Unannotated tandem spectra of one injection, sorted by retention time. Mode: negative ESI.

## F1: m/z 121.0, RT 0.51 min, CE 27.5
120.9 | 100%
76.9 | 3%
92.9 | 1%

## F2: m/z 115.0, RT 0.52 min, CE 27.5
114.9 | 100%
70.8 | 1%
96.9 | 1%
59.0 | 1%

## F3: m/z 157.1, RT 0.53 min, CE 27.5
157.2 | 100%
139.0 | 11%
113.0 | 10%
114.1 | 2%
99.0 | 2%
116.9 | 2%
97.1 | 1%
58.8 | 1%
83.0 | 1%
138.1 | 1%
102.1 | 1%
120.0 | 1%
129.1 | 1%

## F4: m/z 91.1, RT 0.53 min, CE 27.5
90.9 | 100%
70.9 | 7%
58.9 | 6%
89.1 | 4%

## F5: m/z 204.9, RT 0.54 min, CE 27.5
125.0 | 100%
187.0 | 91%
161.1 | 14%
131.0 | 2%
143.1 | 2%

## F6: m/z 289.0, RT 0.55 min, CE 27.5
271.0 | 100%

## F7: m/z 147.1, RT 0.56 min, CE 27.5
128.9 | 100%
146.9 | 6%

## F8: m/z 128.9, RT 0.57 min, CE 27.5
128.9 | 100%
101.0 | 30%
85.0 | 21%

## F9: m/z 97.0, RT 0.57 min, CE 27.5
97.0 | 100%
79.0 | 1%

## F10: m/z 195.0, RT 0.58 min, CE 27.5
177.0 | 100%
96.9 | 6%

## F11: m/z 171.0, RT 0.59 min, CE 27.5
78.8 | 100%
152.8 | 4%
171.0 | 4%

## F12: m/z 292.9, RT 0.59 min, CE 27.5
194.9 | 100%

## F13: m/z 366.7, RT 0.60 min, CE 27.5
269.1 | 100%

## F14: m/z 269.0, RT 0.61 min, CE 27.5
171.1 | 100%
251.0 | 3%

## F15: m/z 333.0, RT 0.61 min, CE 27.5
152.9 | 100%
241.0 | 62%
242.0 | 2%
171.0 | 2%

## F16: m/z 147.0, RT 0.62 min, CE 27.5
127.9 | 100%
128.9 | 10%
147.0 | 8%
101.9 | 7%

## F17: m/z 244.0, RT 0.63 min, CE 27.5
146.0 | 100%
96.9 | 25%
181.8 | 23%
199.5 | 17%
198.6 | 3%
128.0 | 3%

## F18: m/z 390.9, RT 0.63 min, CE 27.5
195.0 | 100%
333.0 | 14%

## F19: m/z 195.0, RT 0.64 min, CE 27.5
128.9 | 100%
177.0 | 36%
158.9 | 18%
99.0 | 5%

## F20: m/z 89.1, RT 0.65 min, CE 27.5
89.1 | 100%
88.2 | 11%

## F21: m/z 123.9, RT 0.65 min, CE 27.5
124.0 | 100%

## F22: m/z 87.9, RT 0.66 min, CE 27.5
88.0 | 100%

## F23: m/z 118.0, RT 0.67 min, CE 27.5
117.9 | 100%
74.0 | 11%
72.9 | 1%
89.0 | 1%

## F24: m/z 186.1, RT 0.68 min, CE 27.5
167.1 | 100%
165.9 | 45%
146.9 | 41%
168.0 | 34%
148.1 | 34%
124.1 | 29%
92.0 | 23%
93.0 | 21%
117.9 | 15%
122.9 | 13%
91.1 | 12%
115.9 | 12%
165.0 | 12%
146.1 | 11%
154.0 | 10%
122.0 | 9%
117.1 | 9%
110.8 | 8%
149.0 | 8%
89.0 | 7%
90.0 | 7%
87.9 | 7%
155.0 | 7%
134.9 | 6%
104.1 | 6%
135.9 | 6%
94.0 | 6%
124.9 | 6%
133.9 | 5%
114.9 | 5%
140.8 | 5%
121.3 | 4%
101.0 | 4%
113.0 | 4%
156.0 | 3%
142.0 | 3%

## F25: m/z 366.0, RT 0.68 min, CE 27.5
179.0 | 100%
185.0 | 31%
186.0 | 21%
276.1 | 13%
183.9 | 9%
161.0 | 7%
320.8 | 6%
306.1 | 5%
180.1 | 4%
281.0 | 4%
274.9 | 4%
245.1 | 4%
142.8 | 4%
271.0 | 4%
305.1 | 4%
348.0 | 3%
119.0 | 3%
246.1 | 3%
149.0 | 2%
347.0 | 2%
155.1 | 2%

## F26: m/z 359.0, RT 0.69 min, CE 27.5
178.9 | 100%
273.9 | 67%
242.2 | 60%
173.2 | 54%
171.1 | 41%
239.0 | 40%
317.0 | 37%
269.2 | 34%
273.0 | 26%
220.9 | 24%
315.0 | 18%
274.8 | 17%
296.1 | 16%
174.1 | 14%
275.8 | 14%
290.0 | 13%
209.1 | 13%
292.0 | 12%
313.3 | 10%
174.8 | 10%
256.9 | 10%
302.7 | 9%
260.9 | 9%
190.9 | 9%
219.0 | 9%
288.9 | 8%
340.1 | 8%
284.6 | 8%
314.2 | 8%
148.9 | 8%
246.4 | 8%
221.9 | 8%
143.0 | 8%
328.9 | 8%
128.0 | 8%
259.7 | 7%

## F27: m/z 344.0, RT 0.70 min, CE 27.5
164.0 | 100%
178.9 | 2%

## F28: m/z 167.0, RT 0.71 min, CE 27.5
167.0 | 100%
124.0 | 35%
123.3 | 2%
125.0 | 1%

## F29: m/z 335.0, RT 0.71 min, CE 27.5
167.0 | 100%

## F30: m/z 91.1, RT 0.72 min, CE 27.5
91.1 | 100%
89.0 | 3%
71.0 | 3%
59.1 | 2%

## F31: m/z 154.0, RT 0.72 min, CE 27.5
154.2 | 100%
136.0 | 11%
137.0 | 10%
109.0 | 1%
110.0 | 1%
93.0 | 1%

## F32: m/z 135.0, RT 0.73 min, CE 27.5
91.0 | 100%
135.1 | 4%

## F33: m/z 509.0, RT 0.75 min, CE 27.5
166.9 | 100%

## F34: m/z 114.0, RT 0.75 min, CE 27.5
114.1 | 100%

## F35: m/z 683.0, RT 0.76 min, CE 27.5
340.9 | 100%
622.8 | 14%
502.8 | 7%
323.2 | 4%
604.7 | 4%
280.9 | 4%
221.1 | 3%

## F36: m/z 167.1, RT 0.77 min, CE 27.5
166.9 | 100%
123.9 | 37%
107.0 | 8%
102.0 | 3%
125.0 | 2%
80.9 | 1%

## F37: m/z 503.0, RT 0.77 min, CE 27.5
425.0 | 100%
485.0 | 65%
280.8 | 29%
221.1 | 21%
263.0 | 15%
179.0 | 12%
341.0 | 5%
442.8 | 4%
161.0 | 4%
467.0 | 4%
400.7 | 2%

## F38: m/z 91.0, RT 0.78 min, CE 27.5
90.9 | 100%
70.9 | 4%
59.1 | 3%
89.0 | 2%

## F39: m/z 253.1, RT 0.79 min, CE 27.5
179.0 | 100%
160.9 | 43%
143.1 | 39%
119.0 | 35%
101.1 | 33%
112.9 | 28%
89.0 | 24%
151.0 | 13%
91.1 | 11%
130.9 | 11%
148.9 | 7%
87.0 | 5%
125.0 | 2%
106.7 | 2%

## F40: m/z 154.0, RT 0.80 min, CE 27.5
154.0 | 100%
137.0 | 29%
135.9 | 26%
109.0 | 3%
110.1 | 3%
93.0 | 2%
118.0 | 2%
108.0 | 1%
72.0 | 1%

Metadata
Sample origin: Rattus norvegicus
MS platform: Thermo Q Exactive Orbitrap
Study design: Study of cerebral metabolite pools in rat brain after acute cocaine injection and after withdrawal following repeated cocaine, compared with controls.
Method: negative mode, reversed phase C18-PFP
Material: brain tissue
Sample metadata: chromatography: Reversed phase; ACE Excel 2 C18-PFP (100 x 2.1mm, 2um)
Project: Cocaine administration and withdrawal
